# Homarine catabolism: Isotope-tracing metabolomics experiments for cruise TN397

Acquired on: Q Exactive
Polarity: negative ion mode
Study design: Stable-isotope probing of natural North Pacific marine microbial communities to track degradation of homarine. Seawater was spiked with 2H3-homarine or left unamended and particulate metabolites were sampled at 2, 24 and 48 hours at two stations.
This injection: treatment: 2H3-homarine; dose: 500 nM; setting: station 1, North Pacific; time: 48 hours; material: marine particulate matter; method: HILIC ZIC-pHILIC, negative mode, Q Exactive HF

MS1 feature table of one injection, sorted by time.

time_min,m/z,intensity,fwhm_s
16.85,93.0193,5.2e4,7
16.86,61.9694,3.9e4,9
16.89,61.0272,9.0e4,14
16.91,214.0796,8.9e4,47
16.91,117.0447,5.0e4,39
16.92,121.0590,4.4e4,11
16.94,174.0778,4.7e4,6
16.94,61.0430,4.6e4,17
16.94,85.0395,4.4e4,8
16.94,61.2215,4.2e4,12
16.95,115.0026,4.3e4,21
16.97,214.0813,6.4e4,6
16.97,256.9464,5.0e4,14
17.00,61.0367,7.2e4,25
17.02,194.9053,1.5e5,54
17.02,117.9276,1.5e5,32
17.02,213.0735,9.2e4,20
17.02,114.9329,6.6e4,45
17.03,141.0295,4.2e4,9
17.05,154.0612,7.7e4,15
17.05,176.0458,4.6e4,13
17.05,93.0275,4.3e4,13
17.05,176.0821,4.3e4,12
17.06,118.9257,4.5e4,13
17.08,237.1240,4.0e4,27
17.09,61.0174,4.0e5,5
17.09,211.9121,5.7e4,19
17.09,222.9294,3.8e4,4
17.11,149.9617,4.6e4,14
17.12,150.9585,6.1e4,102
17.12,208.9495,4.2e4,30
17.16,157.0511,4.8e5,7
17.16,134.8936,4.3e5,4
17.16,171.0668,4.2e5,26
17.16,147.0667,3.7e5,5
17.16,186.0778,2.7e5,6
17.16,111.0188,2.4e5,69
17.16,119.0240,2.3e5,14
17.16,80.9156,2.2e5,5
17.16,160.0507,2.0e5,6
17.16,144.0557,2.0e5,38
17.16,172.0620,1.8e5,11
17.16,84.0191,1.7e5,30
17.16,136.8907,1.6e5,3
17.16,108.0555,1.6e5,7
17.16,173.0825,1.6e5,47
17.16,135.0553,1.5e5,29
17.16,160.0619,1.5e5,4
17.16,135.0666,1.5e5,6
17.16,78.9176,1.5e5,5
17.16,198.0780,1.4e5,15
17.16,165.0774,1.3e5,7
17.16,151.0615,1.2e5,6
17.16,216.0887,1.2e5,7
17.16,179.0566,1.1e5,4
17.16,158.0463,1.1e5,12
17.16,201.0775,1.1e5,10
17.16,94.0399,1.1e5,6
17.16,117.0197,1.0e5,4
17.16,196.0622,1.0e5,6
17.16,178.0615,1.0e5,4
17.16,200.0936,1.0e5,6
17.16,92.9587,9.7e4,13
17.16,204.0885,9.3e4,5
17.16,185.0825,8.5e4,11
17.16,174.0778,8.3e4,31
17.16,205.0726,8.0e4,15
17.16,158.0351,6.9e4,14
17.16,119.0352,6.6e4,16
17.16,80.0241,6.6e4,19
17.16,155.0354,6.5e4,6
17.16,158.0714,6.5e4,11
17.16,192.0887,6.0e4,6
17.16,185.0460,5.9e4,7
17.16,149.0539,5.7e4,19
17.16,85.0031,4.7e4,13
17.16,141.0659,4.7e4,21
17.16,93.0195,4.6e4,15
17.17,209.0087,4.2e5,11
17.17,165.0185,1.4e5,9
17.17,61.0041,7.5e4,26
17.19,115.0502,4.6e4,9
17.19,137.0539,4.5e4,6
17.22,102.9875,4.5e4,17
17.22,122.0712,4.5e4,14
17.22,226.8850,4.1e4,13
17.23,171.1383,4.7e4,19
17.26,158.0714,4.9e4,18
17.29,85.0395,5.2e4,29
17.29,97.0031,4.8e4,9
17.31,124.0505,3.2e5,25
17.32,76.9868,5.1e5,5
17.34,208.9494,4.8e4,27
17.34,256.9465,4.4e4,15
17.36,117.9276,1.5e5,17
17.36,176.0570,4.4e4,13
17.37,118.9257,6.2e4,14
17.37,203.0932,6.0e4,17
17.39,146.0714,1.7e5,20
17.39,89.0133,1.6e5,25
17.39,158.0462,9.9e4,5
17.39,164.0821,9.8e4,16
17.39,155.0352,8.8e4,9
17.39,156.0558,8.5e4,17
17.39,213.0735,8.1e4,6
17.39,210.0781,7.3e4,33
17.39,115.0291,7.2e4,19
17.39,95.0602,7.1e4,27
17.39,123.0301,6.0e4,40
17.39,196.0623,5.5e4,8
17.39,61.0430,5.3e4,19
17.39,180.0772,4.2e4,22
17.39,131.0434,4.2e4,8
17.40,136.8906,2.6e5,4
17.40,114.9329,7.1e4,17
17.40,159.0303,6.3e4,28
17.40,193.0726,5.9e4,72
17.40,228.0887,5.0e4,24
17.42,131.0353,5.1e5,10
17.42,136.9390,4.3e5,4
17.42,96.0079,1.5e5,19
17.42,210.0591,1.3e5,29
17.42,61.0270,1.0e5,31
17.42,117.0198,9.7e4,13
17.42,100.0028,9.1e4,39
17.42,162.0777,8.2e4,6
17.42,82.9598,7.4e4,21
17.42,99.9246,6.9e4,14
17.42,158.0349,6.9e4,6
17.42,112.0141,6.4e4,32
17.42,115.0138,6.3e4,34
17.42,200.0573,5.8e4,31
17.42,93.0195,5.7e4,21
17.42,190.0616,5.5e4,8
17.42,93.0446,5.1e4,29
17.42,170.0464,4.8e4,10
17.42,115.0057,4.8e4,14
17.42,80.0106,4.7e4,10
17.42,215.0094,4.4e4,19
17.42,122.0236,4.2e4,9
17.42,169.0512,4.1e4,4
17.42,148.0619,4.1e4,7
17.43,194.9053,1.9e5,15
17.43,214.0808,1.1e5,15
17.43,61.0359,1.0e5,14
17.43,222.9293,4.6e4,10
17.45,172.9761,8.5e4,40
17.45,61.0368,6.7e4,6
17.45,119.0352,5.0e4,6
17.45,93.0275,4.7e4,20
17.45,239.1056,3.9e4,20
17.48,227.0575,4.5e4,18
17.49,96.0555,1.7e5,69
17.51,122.0348,4.4e5,19
17.51,230.1046,6.0e4,6
17.51,91.0388,5.7e4,82
17.51,121.0589,5.4e4,31
17.51,135.0190,5.2e4,26
17.53,61.9981,1.1e5,182
17.53,149.0540,4.4e4,9
17.54,214.0811,9.0e4,13
17.56,228.0695,6.0e4,44
17.56,158.0159,4.9e4,13
17.57,117.0909,4.2e4,7
17.59,112.9361,1.3e5,20
17.59,84.0443,5.7e4,14
17.59,132.0192,5.6e4,42
17.59,102.9875,5.5e4,22
17.60,96.0443,4.4e4,20
17.62,61.0053,7.4e4,8
17.62,272.9241,3.9e4,9
17.63,116.9274,5.0e5,19
17.63,176.0822,4.6e4,5
17.63,80.0242,4.5e4,8
17.65,207.9528,4.0e4,31
17.66,82.9598,5.2e4,10
17.70,167.0568,5.3e4,7
17.74,176.0570,5.2e4,8
17.76,124.0505,3.6e5,15
17.76,84.0079,1.8e5,258
17.76,107.0368,6.5e4,24
17.76,97.0032,5.2e4,19
17.76,159.0302,5.0e4,11
17.76,147.0554,4.2e4,24
17.77,196.0623,4.7e4,50
17.77,208.9495,4.6e4,5
17.80,155.0453,4.7e4,8
17.80,169.0512,4.4e4,17
17.82,84.0443,4.9e4,8
17.83,119.0352,4.2e4,7
17.85,122.0348,4.2e5,7
17.85,117.0198,4.6e4,14
17.85,243.0996,4.3e4,7
17.85,118.0036,3.9e4,7
17.86,230.1047,4.8e4,6
17.86,207.9528,4.0e4,12
17.88,61.0174,3.8e5,13
17.88,114.0550,4.7e4,14
17.90,135.9441,2.3e5,136
17.90,88.0392,4.2e4,12
